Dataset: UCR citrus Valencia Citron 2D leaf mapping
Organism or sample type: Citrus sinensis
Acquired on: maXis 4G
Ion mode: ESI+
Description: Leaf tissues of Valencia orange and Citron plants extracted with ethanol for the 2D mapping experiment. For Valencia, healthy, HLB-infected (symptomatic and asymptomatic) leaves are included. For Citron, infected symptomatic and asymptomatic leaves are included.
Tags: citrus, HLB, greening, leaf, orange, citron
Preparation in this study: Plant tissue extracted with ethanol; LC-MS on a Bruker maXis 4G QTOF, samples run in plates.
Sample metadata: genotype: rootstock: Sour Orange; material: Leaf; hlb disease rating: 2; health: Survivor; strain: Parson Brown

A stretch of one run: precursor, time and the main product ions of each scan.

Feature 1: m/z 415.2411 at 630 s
m/z & intensity \\
127.0368 & 11 \\
151.0771 & 19 \\
177.0118 & 18 \\
259.2058 & 13 \\
317.1770 & 17 \\
334.1736 & 11 \\
335.1878 & 32 \\
373.2168 & 14 \\
374.2075 & 11 \\
392.9533 & 12 \\
404.0190 & 12 \\
406.1755 & 13 \\
406.2372 & 100 \\
406.7448 & 36 \\

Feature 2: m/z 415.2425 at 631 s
m/z & intensity \\
158.9946 & 18 \\
161.0287 & 9 \\
290.1596 & 9 \\
290.8976 & 10 \\
317.1751 & 13 \\
335.1871 & 29 \\
336.1838 & 15 \\
351.1805 & 9 \\
371.2104 & 10 \\
371.8547 & 11 \\
394.4805 & 9 \\
406.2374 & 100 \\
406.7410 & 41 \\
407.7508 & 11 \\

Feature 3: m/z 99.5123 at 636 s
m/z & intensity \\
88.0017 & 74 \\
88.2190 & 8 \\
97.0090 & 81 \\
99.5139 & 100 \\

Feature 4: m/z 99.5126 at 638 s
m/z & intensity \\
74.9330 & 16 \\
88.0046 & 33 \\
97.0091 & 100 \\
98.0053 & 62 \\

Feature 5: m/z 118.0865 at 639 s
m/z & intensity \\
94.9422 & 4 \\
118.0861 & 100 \\

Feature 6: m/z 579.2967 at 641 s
m/z & intensity \\
188.1073 & 12 \\
329.8660 & 12 \\
341.3266 & 12 \\
388.8493 & 12 \\
403.2037 & 13 \\
406.1588 & 14 \\
414.2395 & 17 \\
414.7371 & 18 \\
504.3985 & 12 \\
538.9679 & 16 \\
561.2957 & 23 \\
562.2961 & 28 \\
577.2828 & 16 \\
579.2927 & 100 \\

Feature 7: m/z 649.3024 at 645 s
m/z & intensity \\
95.1089 & 4 \\
183.9066 & 4 \\
405.2105 & 5 \\
419.2241 & 4 \\
420.2306 & 6 \\
433.2052 & 5 \\
475.2085 & 6 \\
501.2329 & 5 \\
549.2951 & 4 \\
560.2739 & 4 \\
575.2676 & 33 \\
576.2663 & 5 \\
577.2590 & 4 \\
649.3022 & 100 \\

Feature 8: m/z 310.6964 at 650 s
m/z & intensity \\
88.0787 & 44 \\
139.9874 & 67 \\
185.0323 & 47 \\
199.0996 & 45 \\
202.8992 & 66 \\
248.1112 & 61 \\
267.0745 & 50 \\
267.2097 & 48 \\
285.2874 & 55 \\
290.1943 & 56 \\
297.6828 & 100 \\
299.1828 & 56 \\
300.1916 & 55 \\
309.1360 & 89 \\

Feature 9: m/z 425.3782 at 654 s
m/z & intensity \\
109.1019 & 25 \\
119.0863 & 19 \\
121.1009 & 19 \\
189.1646 & 47 \\
191.1789 & 19 \\
192.1882 & 14 \\
203.1780 & 46 \\
215.1790 & 23 \\
217.1964 & 23 \\
245.2326 & 16 \\
310.8151 & 15 \\
407.3672 & 26 \\
408.3585 & 19 \\
425.3827 & 100 \\

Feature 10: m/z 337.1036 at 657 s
m/z & intensity \\
160.9128 & 6 \\
163.1068 & 9 \\
205.8792 & 6 \\
271.0913 & 12 \\
271.8779 & 6 \\
282.8444 & 7 \\
288.8591 & 6 \\
302.2916 & 7 \\
308.9131 & 7 \\
311.9279 & 9 \\
312.8765 & 6 \\
319.0651 & 5 \\
337.1020 & 100 \\

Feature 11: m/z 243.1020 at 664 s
m/z & intensity \\
117.0720 & 53 \\
131.0523 & 83 \\
145.0656 & 42 \\
155.0595 & 53 \\
159.0459 & 66 \\
159.0779 & 38 \\
173.0646 & 44 \\
189.0543 & 100 \\
201.0554 & 53 \\
202.9031 & 36 \\
210.0650 & 44 \\
213.0497 & 37 \\
213.0871 & 38 \\
220.0244 & 40 \\

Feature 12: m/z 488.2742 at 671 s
m/z & intensity \\
91.0426 & 3 \\
105.0694 & 3 \\
121.0988 & 3 \\
127.0375 & 3 \\
317.1790 & 28 \\
318.1810 & 9 \\
321.0436 & 4 \\
335.1335 & 3 \\
335.1895 & 33 \\
335.2551 & 4 \\
336.1932 & 7 \\
349.1577 & 10 \\
358.1670 & 5 \\
488.2725 & 100 \\

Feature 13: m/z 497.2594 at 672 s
m/z & intensity \\
95.0851 & 17 \\
119.0852 & 20 \\
145.0505 & 30 \\
167.0376 & 20 \\
189.0020 & 17 \\
225.0377 & 29 \\
227.0556 & 18 \\
243.0496 & 33 \\
261.2207 & 23 \\
279.0900 & 19 \\
332.1516 & 29 \\
335.1537 & 100 \\
335.2638 & 41 \\
337.1489 & 30 \\

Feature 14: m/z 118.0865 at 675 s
m/z & intensity \\
101.8906 & 9 \\
105.0282 & 6 \\
118.0841 & 100 \\

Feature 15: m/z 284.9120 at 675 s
m/z & intensity \\
97.0996 & 16 \\
140.9880 & 21 \\
155.0680 & 21 \\
192.8779 & 19 \\
215.0810 & 21 \\
226.9025 & 16 \\
233.9041 & 19 \\
238.8768 & 27 \\
245.1440 & 24 \\
261.8682 & 17 \\
261.8950 & 100 \\
263.8934 & 27 \\
279.9150 & 56 \\
282.1012 & 18 \\

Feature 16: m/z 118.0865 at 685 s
m/z & intensity \\
76.9333 & 7 \\
118.0866 & 100 \\

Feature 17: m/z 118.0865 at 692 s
m/z & intensity \\
94.9459 & 7 \\
118.0867 & 100 \\

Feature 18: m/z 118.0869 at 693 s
m/z & intensity \\
115.9585 & 5 \\
118.0866 & 100 \\

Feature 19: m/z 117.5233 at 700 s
m/z & intensity \\
92.9485 & 86 \\
94.9369 & 97 \\
98.9637 & 79 \\
107.0191 & 100 \\

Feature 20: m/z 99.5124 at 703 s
m/z & intensity \\
87.9693 & 33 \\
88.0057 & 46 \\
90.0969 & 21 \\
97.0105 & 100 \\
98.0043 & 22 \\

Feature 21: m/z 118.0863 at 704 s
m/z & intensity \\
76.9324 & 4 \\
118.0861 & 100 \\

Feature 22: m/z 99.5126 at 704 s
m/z & intensity \\
88.0048 & 33 \\
92.9336 & 13 \\
97.0080 & 25 \\
99.5132 & 100 \\

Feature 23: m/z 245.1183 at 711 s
m/z & intensity \\
133.9755 & 11 \\
158.0543 & 8 \\
160.9532 & 8 \\
162.9054 & 11 \\
189.0564 & 9 \\
208.9345 & 8 \\
212.8856 & 8 \\
213.8851 & 11 \\
214.0636 & 18 \\
220.0754 & 14 \\
228.8922 & 8 \\
230.8904 & 7 \\
231.8955 & 11 \\
245.1198 & 100 \\

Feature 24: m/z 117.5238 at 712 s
m/z & intensity \\
74.9367 & 100 \\
76.9322 & 71 \\
112.9521 & 58 \\

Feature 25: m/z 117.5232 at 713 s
m/z & intensity \\
74.9383 & 100 \\
76.9348 & 82 \\
92.9483 & 50 \\

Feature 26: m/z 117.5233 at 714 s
m/z & intensity \\
76.9335 & 100 \\
94.9462 & 83 \\

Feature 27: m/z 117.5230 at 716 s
m/z & intensity \\
112.9554 & 100 \\

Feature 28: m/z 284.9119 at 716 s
m/z & intensity \\
116.9695 & 14 \\
164.0811 & 10 \\
210.8837 & 26 \\
229.8976 & 11 \\
233.8719 & 10 \\
233.9009 & 35 \\
238.8790 & 26 \\
243.8794 & 17 \\
245.8802 & 12 \\
261.8961 & 100 \\
262.9109 & 17 \\
268.1289 & 14 \\
279.9073 & 36 \\
281.8970 & 13 \\

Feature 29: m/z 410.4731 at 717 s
m/z & intensity \\
129.1007 & 9 \\
161.1300 & 5 \\
181.0875 & 4 \\
186.2192 & 5 \\
199.0191 & 5 \\
240.9714 & 5 \\
242.2788 & 5 \\
284.1204 & 6 \\
325.9401 & 5 \\
327.2123 & 14 \\
362.1856 & 5 \\
372.8266 & 5 \\
380.1918 & 6 \\
410.4742 & 100 \\

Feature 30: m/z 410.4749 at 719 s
m/z & intensity \\
95.0850 & 9 \\
140.9847 & 7 \\
141.9516 & 5 \\
172.8885 & 5 \\
211.0288 & 9 \\
239.1073 & 4 \\
274.0445 & 4 \\
299.1833 & 8 \\
322.8093 & 7 \\
332.9108 & 8 \\
340.8388 & 7 \\
378.2816 & 6 \\
390.2068 & 8 \\
410.4734 & 100 \\

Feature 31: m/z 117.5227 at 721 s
m/z & intensity \\
76.9324 & 100 \\
79.9378 & 74 \\
94.9391 & 48 \\
112.9560 & 96 \\

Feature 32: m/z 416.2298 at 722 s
m/z & intensity \\
93.0716 & 28 \\
95.0855 & 34 \\
107.0839 & 19 \\
109.1086 & 20 \\
121.0994 & 32 \\
189.0077 & 34 \\
190.9637 & 18 \\
203.0212 & 21 \\
236.9861 & 20 \\
286.1263 & 100 \\
287.1457 & 18 \\
335.1503 & 23 \\
346.8112 & 21 \\
410.1890 & 21 \\

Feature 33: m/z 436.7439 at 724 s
m/z & intensity \\
121.1051 & 30 \\
190.0042 & 17 \\
190.9953 & 16 \\
209.0030 & 17 \\
225.0443 & 28 \\
261.2214 & 63 \\
286.1241 & 100 \\
287.1255 & 29 \\
311.0290 & 36 \\
335.1541 & 23 \\
410.1974 & 17 \\
416.2306 & 54 \\
416.7300 & 17 \\
425.2395 & 23 \\

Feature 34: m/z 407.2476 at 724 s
m/z & intensity \\
79.0527 & 5 \\
103.0372 & 4 \\
110.1102 & 6 \\
123.0436 & 4 \\
141.0558 & 26 \\
243.1637 & 4 \\
245.1055 & 4 \\
317.1789 & 14 \\
335.1877 & 30 \\
336.1858 & 9 \\
377.1640 & 5 \\
383.7176 & 6 \\
405.1816 & 4 \\
407.2456 & 100 \\

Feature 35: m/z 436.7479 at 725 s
m/z & intensity \\
81.0684 & 26 \\
93.0646 & 17 \\
107.0870 & 22 \\
121.1013 & 50 \\
145.1003 & 17 \\
189.0074 & 20 \\
201.0098 & 23 \\
225.0424 & 24 \\
261.2227 & 37 \\
286.1268 & 100 \\
287.1209 & 45 \\
335.1531 & 32 \\
335.2645 & 19 \\
409.1881 & 19 \\

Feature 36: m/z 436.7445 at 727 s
m/z & intensity \\
105.0680 & 24 \\
109.1030 & 26 \\
135.1144 & 40 \\
199.0339 & 24 \\
261.2185 & 31 \\
279.2379 & 28 \\
281.1072 & 29 \\
286.1258 & 100 \\
287.1229 & 32 \\
335.1565 & 81 \\
336.1566 & 33 \\
416.2343 & 61 \\
416.7422 & 41 \\
417.2284 & 54 \\

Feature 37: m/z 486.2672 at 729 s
m/z & intensity \\
85.0277 & 31 \\
91.0359 & 30 \\
174.9875 & 56 \\
189.0097 & 26 \\
190.9690 & 27 \\
218.9757 & 34 \\
310.0977 & 73 \\
311.0746 & 26 \\
313.2767 & 65 \\
337.1463 & 41 \\
358.1441 & 100 \\
359.1424 & 64 \\
475.2349 & 27 \\
486.2618 & 41 \\

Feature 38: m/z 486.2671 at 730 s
m/z & intensity \\
85.0283 & 19 \\
188.9728 & 26 \\
189.0066 & 28 \\
203.0193 & 20 \\
310.0998 & 63 \\
311.0973 & 42 \\
312.0995 & 20 \\
313.2698 & 25 \\
323.1063 & 19 \\
324.1089 & 24 \\
335.1499 & 24 \\
358.1461 & 100 \\
359.1500 & 34 \\
486.2649 & 78 \\

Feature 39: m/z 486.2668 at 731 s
m/z & intensity \\
91.0401 & 45 \\
145.0485 & 26 \\
181.0249 & 25 \\
188.9697 & 39 \\
310.0992 & 62 \\
311.0967 & 17 \\
313.2776 & 18 \\
323.1035 & 22 \\
335.1617 & 24 \\
358.1464 & 100 \\
359.1370 & 36 \\
368.1515 & 17 \\
406.2336 & 20 \\
486.2646 & 33 \\

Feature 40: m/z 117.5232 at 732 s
m/z & intensity \\
74.9381 & 100 \\

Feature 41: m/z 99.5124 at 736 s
m/z & intensity \\
88.0043 & 86 \\
97.0110 & 100 \\
98.0059 & 18 \\

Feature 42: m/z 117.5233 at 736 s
m/z & intensity \\
75.9475 & 54 \\
76.9324 & 100 \\
93.9488 & 62 \\

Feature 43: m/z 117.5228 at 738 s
m/z & intensity \\
76.9328 & 78 \\
95.9441 & 65 \\
115.9565 & 100 \\

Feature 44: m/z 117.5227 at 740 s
m/z & intensity \\
76.9323 & 100 \\
94.9415 & 100 \\
112.9537 & 48 \\
114.0176 & 74 \\
115.9606 & 48 \\

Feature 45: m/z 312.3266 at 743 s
m/z & intensity \\
117.9724 & 10 \\
131.0771 & 7 \\
147.1138 & 9 \\
175.9652 & 11 \\
184.1790 & 9 \\
184.8907 & 7 \\
229.0821 & 8 \\
229.1733 & 9 \\
284.1386 & 6 \\
288.0140 & 11 \\
308.8620 & 6 \\
310.1411 & 8 \\
310.3168 & 8 \\
312.3263 & 100 \\

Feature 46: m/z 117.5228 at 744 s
m/z & intensity \\
75.0553 & 62 \\
76.9326 & 100 \\

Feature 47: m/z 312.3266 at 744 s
m/z & intensity \\
83.0839 & 12 \\
84.0789 & 20 \\
149.0584 & 11 \\
179.1782 & 9 \\
184.8846 & 9 \\
185.0776 & 13 \\
185.8874 & 10 \\
219.1987 & 10 \\
242.1284 & 16 \\
268.3059 & 16 \\
289.9765 & 10 \\
290.1663 & 10 \\
310.3070 & 27 \\
312.3295 & 100 \\

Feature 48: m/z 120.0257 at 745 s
m/z & intensity \\
78.9292 & 92 \\
107.0109 & 100 \\
111.0227 & 92 \\
117.9657 & 50 \\

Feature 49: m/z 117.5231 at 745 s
m/z & intensity \\
74.9362 & 30 \\
76.9331 & 100 \\
94.9441 & 31 \\
102.9455 & 30 \\

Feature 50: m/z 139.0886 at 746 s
m/z & intensity \\
99.0694 & 20 \\
115.9634 & 37 \\
116.9763 & 60 \\
117.9785 & 13 \\
121.0772 & 19 \\
123.0783 & 15 \\
134.9854 & 21 \\
139.0901 & 100 \\

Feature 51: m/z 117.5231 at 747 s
m/z & intensity \\
76.9341 & 100 \\
94.9456 & 56 \\
104.9398 & 73 \\
111.9576 & 42 \\
115.9360 & 49 \\

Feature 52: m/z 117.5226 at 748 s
m/z & intensity \\
92.9486 & 100 \\
106.0124 & 34 \\

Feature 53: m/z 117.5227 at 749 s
m/z & intensity \\
75.9345 & 20 \\
76.9300 & 100 \\
103.9573 & 31 \\

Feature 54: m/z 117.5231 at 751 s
m/z & intensity \\
75.9350 & 46 \\
76.9335 & 100 \\
87.9304 & 96 \\
92.9486 & 61 \\
94.9461 & 86 \\
95.9412 & 46 \\

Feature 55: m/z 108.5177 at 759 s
m/z & intensity \\
88.0063 & 81 \\
89.0073 & 97 \\
96.9847 & 35 \\
98.0075 & 100 \\

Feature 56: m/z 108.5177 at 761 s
m/z & intensity \\
99.5125 & 19 \\
107.0166 & 19 \\
108.5156 & 100 \\

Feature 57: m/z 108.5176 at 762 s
m/z & intensity \\
96.0101 & 51 \\
98.9503 & 35 \\
99.5072 & 100 \\
100.5102 & 77 \\
108.5191 & 63 \\

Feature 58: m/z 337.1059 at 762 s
m/z & intensity \\
132.0487 & 6 \\
144.9816 & 8 \\
187.1429 & 7 \\
200.8833 & 7 \\
208.9173 & 7 \\
213.8621 & 10 \\
273.8687 & 6 \\
288.8703 & 8 \\
295.1562 & 7 \\
310.0376 & 9 \\
330.8757 & 7 \\
333.8539 & 11 \\
335.2618 & 6 \\
337.1042 & 100 \\

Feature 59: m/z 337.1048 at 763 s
m/z & intensity \\
83.0119 & 7 \\
107.0838 & 7 \\
107.9693 & 5 \\
123.0423 & 5 \\
165.1616 & 8 \\
181.0839 & 10 \\
190.9041 & 12 \\
195.1229 & 6 \\
310.8229 & 5 \\
313.8719 & 7 \\
315.8741 & 6 \\
316.7578 & 8 \\
319.2793 & 7 \\
337.1048 & 100 \\

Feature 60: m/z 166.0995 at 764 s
m/z & intensity \\
79.0530 & 15 \\
107.0614 & 6 \\
109.0455 & 12 \\
123.0539 & 13 \\
124.0416 & 10 \\
124.0854 & 54 \\
125.0777 & 23 \\
148.9529 & 14 \\
150.0617 & 23 \\
151.1196 & 17 \\
166.1019 & 100 \\

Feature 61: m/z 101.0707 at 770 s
m/z & intensity \\
98.0079 & 15 \\
101.0708 & 100 \\

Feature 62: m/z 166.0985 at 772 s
m/z & intensity \\
107.0602 & 16 \\
122.0788 & 12 \\
124.0854 & 53 \\
125.0804 & 31 \\
126.0706 & 9 \\
137.0987 & 8 \\
148.0891 & 17 \\
149.0616 & 6 \\
149.0828 & 13 \\
149.1653 & 5 \\
150.0645 & 7 \\
166.0997 & 100 \\

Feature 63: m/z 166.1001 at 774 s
m/z & intensity \\
83.0590 & 23 \\
100.0163 & 19 \\
124.0880 & 83 \\
125.0866 & 22 \\
125.9516 & 6 \\
139.0872 & 14 \\
143.9973 & 13 \\
149.0714 & 18 \\
163.1702 & 11 \\
166.0989 & 100 \\

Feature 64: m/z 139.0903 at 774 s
m/z & intensity \\
110.0599 & 15 \\
112.0928 & 8 \\
115.9595 & 13 \\
116.9728 & 26 \\
139.0933 & 100 \\

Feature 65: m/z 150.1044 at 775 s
m/z & intensity \\
80.9502 & 12 \\
82.9414 & 9 \\
109.0768 & 3 \\
111.0570 & 9 \\
120.0732 & 5 \\
123.0902 & 8 \\
150.1046 & 100 \\

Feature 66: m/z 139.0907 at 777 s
m/z & intensity \\
97.0761 & 11 \\
98.0963 & 15 \\
116.9735 & 16 \\
118.0260 & 18 \\
139.0868 & 100 \\

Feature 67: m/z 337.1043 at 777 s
m/z & intensity \\
141.9795 & 8 \\
165.1287 & 7 \\
252.8388 & 6 \\
265.7970 & 4 \\
276.0300 & 9 \\
290.9488 & 5 \\
293.1486 & 7 \\
321.3094 & 10 \\
321.3443 & 9 \\
335.1600 & 7 \\
335.2223 & 8 \\
335.2591 & 14 \\
337.1069 & 100 \\

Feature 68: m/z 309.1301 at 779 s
m/z & intensity \\
87.0416 & 12 \\
140.9758 & 15 \\
158.9618 & 9 \\
162.9074 & 17 \\
172.9772 & 13 \\
184.8880 & 16 \\
189.1641 & 10 \\
189.9816 & 9 \\
220.0694 & 13 \\
227.0970 & 11 \\
241.0829 & 11 \\
288.1145 & 12 \\
307.1015 & 11 \\
309.1281 & 100 \\

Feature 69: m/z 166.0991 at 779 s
m/z & intensity \\
124.0859 & 31 \\
136.0992 & 8 \\
148.0876 & 11 \\
149.0756 & 12 \\
162.0149 & 10 \\
166.0995 & 100 \\

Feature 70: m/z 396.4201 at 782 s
m/z & intensity \\
90.9765 & 9 \\
96.0874 & 6 \\
109.1014 & 5 \\
125.1205 & 5 \\
144.1398 & 15 \\
188.9052 & 5 \\
217.0965 & 5 \\
226.9504 & 10 \\
258.9591 & 5 \\
284.8138 & 9 \\
346.9885 & 5 \\
350.8976 & 4 \\
376.8538 & 4 \\
396.4211 & 100 \\

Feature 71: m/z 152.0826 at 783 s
m/z & intensity \\
82.9405 & 19 \\
123.0884 & 20 \\
126.0627 & 16 \\
133.9153 & 19 \\
134.0736 & 15 \\
136.1010 & 15 \\
149.8595 & 18 \\
152.0837 & 100 \\

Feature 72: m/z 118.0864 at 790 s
m/z & intensity \\
75.0523 & 8 \\
76.9266 & 3 \\
94.9413 & 7 \\
118.0843 & 100 \\

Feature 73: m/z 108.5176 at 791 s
m/z & intensity \\
86.9941 & 100 \\
96.0136 & 83 \\

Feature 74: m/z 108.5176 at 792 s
m/z & intensity \\
108.0558 & 87 \\
108.0783 & 44 \\
108.5172 & 100 \\
108.7913 & 24 \\

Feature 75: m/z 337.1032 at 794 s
m/z & intensity \\
134.9767 & 6 \\
158.9683 & 8 \\
168.1118 & 6 \\
169.0048 & 7 \\
193.0459 & 6 \\
193.1620 & 9 \\
220.0629 & 8 \\
242.8458 & 9 \\
288.8528 & 7 \\
315.9269 & 7 \\
321.3227 & 10 \\
331.8831 & 9 \\
334.7224 & 4 \\
337.1056 & 100 \\

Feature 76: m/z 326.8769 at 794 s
m/z & intensity \\
90.9760 & 23 \\
126.9631 & 22 \\
210.8796 & 36 \\
218.0525 & 24 \\
230.8953 & 20 \\
232.8908 & 21 \\
238.8802 & 37 \\
243.8851 & 31 \\
251.9148 & 52 \\
258.0944 & 21 \\
261.8919 & 100 \\
279.9048 & 66 \\
297.1102 & 34 \\
302.9189 & 20 \\

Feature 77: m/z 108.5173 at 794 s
m/z & intensity \\
98.0132 & 100 \\

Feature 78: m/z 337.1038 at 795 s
m/z & intensity \\
80.9514 & 11 \\
162.9068 & 15 \\
180.1006 & 7 \\
190.8956 & 10 \\
199.0661 & 9 \\
201.0766 & 9 \\
275.1677 & 10 \\
302.8380 & 8 \\
316.8876 & 9 \\
332.9855 & 6 \\
334.8494 & 7 \\
335.1871 & 7 \\
335.2241 & 8 \\
337.1063 & 100 \\

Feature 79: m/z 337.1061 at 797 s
m/z & intensity \\
126.0772 & 5 \\
161.0989 & 9 \\
165.9080 & 5 \\
170.9592 & 6 \\
174.0573 & 6 \\
198.1510 & 9 \\
216.1258 & 8 \\
268.8508 & 8 \\
290.8429 & 6 \\
296.2950 & 6 \\
308.9000 & 7 \\
312.8799 & 6 \\
313.8646 & 7 \\
337.1039 & 100 \\

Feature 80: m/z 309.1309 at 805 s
m/z & intensity \\
82.9452 & 9 \\
138.9037 & 10 \\
158.9294 & 7 \\
174.9401 & 8 \\
195.0580 & 9 \\
195.1102 & 12 \\
204.1828 & 11 \\
210.0776 & 10 \\
228.0719 & 7 \\
240.1725 & 8 \\
249.1126 & 10 \\
284.1342 & 10 \\
307.0012 & 9 \\
309.1311 & 100 \\

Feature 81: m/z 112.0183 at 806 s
m/z & intensity \\
79.0003 & 22 \\
85.0380 & 5 \\
88.0047 & 43 \\
89.0025 & 6 \\
97.0085 & 78 \\
98.0084 & 39 \\
98.0434 & 5 \\
99.0023 & 13 \\
100.0124 & 7 \\
106.0148 & 100 \\
107.0145 & 43 \\
109.0190 & 28 \\
110.0170 & 13 \\
112.0183 & 12 \\

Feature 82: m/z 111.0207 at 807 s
m/z & intensity \\
78.9991 & 17 \\
87.0049 & 5 \\
88.0037 & 44 \\
89.0010 & 9 \\
96.9886 & 6 \\
97.0094 & 100 \\
97.1008 & 7 \\
97.1170 & 6 \\
98.0063 & 22 \\
99.9383 & 6 \\
100.0138 & 30 \\
106.0136 & 47 \\
107.0188 & 6 \\
109.0207 & 6 \\

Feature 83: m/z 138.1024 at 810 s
m/z & intensity \\
97.0791 & 7 \\
115.9687 & 12 \\
116.9734 & 17 \\
121.0746 & 11 \\
138.1048 & 100 \\

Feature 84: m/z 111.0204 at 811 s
m/z & intensity \\
79.0061 & 6 \\
88.0038 & 32 \\
97.0093 & 100 \\
97.9994 & 6 \\
100.0104 & 5 \\
101.0138 & 12 \\
106.0152 & 60 \\
107.0115 & 8 \\
109.0190 & 11 \\

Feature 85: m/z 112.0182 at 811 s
m/z & intensity \\
79.0003 & 9 \\
79.9974 & 3 \\
88.0037 & 60 \\
89.0032 & 20 \\
97.0092 & 100 \\
98.0062 & 74 \\
100.0130 & 13 \\
105.9496 & 3 \\
106.0143 & 41 \\
107.0129 & 24 \\
108.8984 & 3 \\
109.0199 & 20 \\
110.0165 & 18 \\
112.0171 & 5 \\

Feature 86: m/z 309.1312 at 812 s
m/z & intensity \\
85.0983 & 12 \\
140.0697 & 13 \\
140.9035 & 20 \\
140.9834 & 14 \\
203.0347 & 6 \\
204.0838 & 8 \\
238.9086 & 9 \\
266.1027 & 12 \\
267.0712 & 6 \\
279.1284 & 11 \\
285.1019 & 9 \\
309.1300 & 100 \\

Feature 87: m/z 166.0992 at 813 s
m/z & intensity \\
80.9504 & 5 \\
97.0917 & 5 \\
110.0646 & 3 \\
120.0780 & 3 \\
120.9814 & 4 \\
123.0885 & 7 \\
123.1201 & 4 \\
124.0868 & 21 \\
125.0788 & 11 \\
129.9659 & 4 \\
139.9821 & 4 \\
148.0902 & 9 \\
150.0639 & 3 \\
166.0980 & 100 \\

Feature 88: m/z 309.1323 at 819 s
m/z & intensity \\
80.9484 & 11 \\
82.9467 & 14 \\
90.9754 & 15 \\
172.0902 & 9 \\
176.0251 & 13 \\
179.1019 & 10 \\
209.1180 & 8 \\
230.1158 & 9 \\
237.1109 & 8 \\
249.1433 & 9 \\
253.1064 & 9 \\
262.8745 & 9 \\
306.8896 & 8 \\
309.1324 & 100 \\

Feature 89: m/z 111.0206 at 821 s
m/z & intensity \\
78.9984 & 14 \\
88.0055 & 60 \\
89.0021 & 7 \\
95.0582 & 6 \\
97.0105 & 100 \\
97.0706 & 3 \\
98.0062 & 51 \\
106.0158 & 76 \\
107.0114 & 17 \\
109.0217 & 9 \\
111.0224 & 14 \\

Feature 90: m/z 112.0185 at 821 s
m/z & intensity \\
79.0002 & 8 \\
88.0041 & 32 \\
89.0052 & 12 \\
97.0103 & 100 \\
98.0079 & 30 \\
100.0085 & 3 \\
101.0091 & 9 \\
106.0146 & 40 \\
107.0130 & 6 \\
109.0160 & 4 \\
112.0188 & 4 \\

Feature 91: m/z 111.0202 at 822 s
m/z & intensity \\
79.9962 & 11 \\
83.0609 & 7 \\
88.0044 & 43 \\
88.9999 & 13 \\
96.9831 & 9 \\
97.0112 & 100 \\
98.0072 & 39 \\
106.0158 & 97 \\
107.0133 & 32 \\
109.0181 & 44 \\
109.0797 & 7 \\
111.0212 & 6 \\
